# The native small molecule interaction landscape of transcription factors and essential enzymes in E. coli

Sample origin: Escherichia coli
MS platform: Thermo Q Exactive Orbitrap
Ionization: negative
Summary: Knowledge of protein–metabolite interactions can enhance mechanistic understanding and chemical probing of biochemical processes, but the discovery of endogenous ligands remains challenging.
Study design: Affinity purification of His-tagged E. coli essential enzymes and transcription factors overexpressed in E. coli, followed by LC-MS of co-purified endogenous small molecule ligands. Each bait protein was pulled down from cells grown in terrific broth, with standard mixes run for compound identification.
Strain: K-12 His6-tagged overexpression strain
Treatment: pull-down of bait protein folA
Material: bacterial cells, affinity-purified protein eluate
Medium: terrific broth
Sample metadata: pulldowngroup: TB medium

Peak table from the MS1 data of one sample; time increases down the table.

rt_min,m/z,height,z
8.82,401.254,9.9e4,-
8.82,227.055,9.4e4,-
8.82,297.170,8.0e4,-
8.84,499.251,1.4e5,-
8.84,357.319,1.3e5,-
8.84,155.001,1.3e5,-
8.84,325.129,1.2e5,-
8.84,477.289,1.1e5,-
8.84,349.241,9.8e4,-
8.86,433.244,1.9e5,-
8.86,409.244,1.7e5,-
8.86,523.239,1.7e5,-
8.86,265.265,1.4e5,-
8.86,243.018,1.2e5,-
8.86,261.134,1.1e5,-
8.86,461.258,1.0e5,-
8.88,527.321,1.3e5,-
8.88,170.045,1.1e5,-
8.88,482.285,1.1e5,-
8.88,482.303,8.8e4,-
8.88,611.310,8.7e4,-
8.92,389.181,1.0e5,-
8.94,575.248,9.6e4,-
8.98,151.987,9.7e4,-
9.00,172.097,1.0e5,-
9.02,415.197,8.7e4,-
9.02,216.087,7.9e4,-
9.04,228.087,1.3e5,-
9.04,203.055,1.3e5,-
9.04,268.155,9.7e4,-
9.04,158.081,9.2e4,-
9.05,203.092,1.4e5,-
9.05,198.113,1.2e5,-
9.05,151.042,1.1e5,-
9.05,528.248,9.3e4,-
9.05,373.150,8.7e4,-
9.07,163.075,9.3e4,-
9.09,165.054,1.2e5,-
9.11,479.286,1.3e5,-
9.11,616.319,1.2e5,-
9.11,212.056,1.1e5,-
9.11,509.242,1.1e5,-
9.11,194.081,1.1e5,-
9.11,226.071,1.0e5,-
9.13,171.084,1.5e5,-
9.13,1287.846,1.5e5,-
9.13,470.260,1.5e5,-
9.13,243.051,1.1e5,-
9.13,339.290,1.0e5,-
9.13,191.107,1.0e5,-
9.15,186.112,1.5e5,-
9.15,299.026,1.3e5,-
9.15,439.246,1.3e5,-
9.15,227.165,1.2e5,-
9.15,201.039,1.2e5,-
9.15,355.176,1.2e5,-
9.15,153.018,1.1e5,-
9.15,138.018,1.1e5,-
9.15,139.006,8.4e4,-
9.17,355.140,1.0e5,-
9.19,174.076,9.0e4,-
9.21,746.462,1.2e5,-
9.21,401.181,1.2e5,-
9.21,247.118,9.7e4,-
9.23,470.279,1.7e5,-
9.23,275.149,1.5e5,-
9.23,158.081,1.2e5,-
9.23,1288.847,1.1e5,-
9.23,281.248,1.0e5,-
9.23,1331.871,1.0e5,-
9.23,136.039,9.9e4,-
9.25,125.899,1.3e5,-
9.25,425.231,1.3e5,-
9.25,123.007,1.3e5,-
9.25,207.138,1.1e5,-
9.25,283.191,1.1e5,-
9.27,244.118,1.2e5,-
9.27,467.318,1.2e5,-
9.27,587.255,1.0e5,-
9.27,361.150,9.5e4,-
9.27,179.070,9.5e4,-
9.29,935.637,1.5e5,-
9.29,392.291,1.4e5,-
9.29,302.984,1.2e5,-
9.29,257.066,1.1e5,-
9.31,152.985,1.3e5,-
9.31,149.002,1.2e5,-
9.31,165.018,1.2e5,-
9.34,185.100,1.1e5,-
9.34,305.124,1.1e5,-
9.34,282.145,9.1e4,-
9.38,387.166,1.3e5,-
9.38,389.181,1.2e5,-
9.38,198.113,1.1e5,-
9.38,227.055,1.1e5,-
9.38,172.097,1.0e5,-
9.38,295.119,9.5e4,-
9.38,247.118,9.3e4,-
9.40,265.260,1.9e5,-
9.40,439.247,1.6e5,-
9.40,369.241,1.3e5,-
9.40,216.095,1.3e5,-
9.40,433.316,1.3e5,-
9.40,521.314,1.3e5,-
9.40,369.155,1.2e5,-
9.40,747.437,1.2e5,-
9.40,151.042,1.2e5,-
9.40,281.103,1.2e5,-
9.40,462.295,1.1e5,-
9.40,283.082,1.1e5,-
9.40,551.343,1.0e5,-
9.40,616.319,1.0e5,-
9.40,620.383,9.8e4,-
9.42,265.265,1.7e5,-
9.42,717.570,1.3e5,-
9.42,169.069,1.3e5,-
9.42,127.002,1.2e5,-
9.42,659.294,1.2e5,-
9.42,143.047,9.1e4,-
9.44,117.018,1.1e5,-
9.44,361.186,1.0e5,-
9.44,244.118,1.0e5,-
9.44,315.181,9.3e4,-
9.46,477.343,1.1e5,-
9.48,165.018,1.1e5,-
9.50,203.092,1.1e5,-
9.52,110.023,1.3e5,-
9.52,149.002,1.1e5,-
9.54,124.998,8.6e4,-
9.56,419.301,9.3e4,-
9.59,355.139,1.1e5,-
9.59,207.138,1.1e5,-
9.61,283.191,1.2e5,-
9.61,129.091,1.0e5,-
9.63,339.290,1.0e5,-
9.63,151.075,8.5e4,-
9.65,169.016,9.2e4,-
9.65,419.192,8.2e4,-
9.67,203.055,1.1e5,-
9.67,355.176,9.4e4,-
9.67,146.023,9.4e4,-
9.71,467.318,1.2e5,-
9.71,299.186,1.1e5,-
9.73,201.039,1.1e5,-
9.73,163.075,9.2e4,-
9.75,677.548,1.0e5,-
9.75,143.106,1.0e5,-
9.75,507.262,1.0e5,-
9.75,161.044,8.3e4,-
9.77,170.045,1.1e5,-
9.79,451.541,1.4e5,-
9.79,118.013,1.3e5,-
9.79,179.034,1.1e5,-
9.79,339.144,9.8e4,-
9.79,200.010,9.4e4,-
9.83,433.244,9.8e4,-
9.83,287.077,9.4e4,-
9.84,194.988,1.1e5,-
9.84,143.047,8.9e4,-
9.84,551.343,8.4e4,-
9.86,347.262,1.2e5,-
9.86,535.348,1.2e5,-
9.86,659.294,1.1e5,-
9.88,271.013,1.0e5,-
9.90,429.212,1.0e5,-
9.92,294.182,9.8e4,-
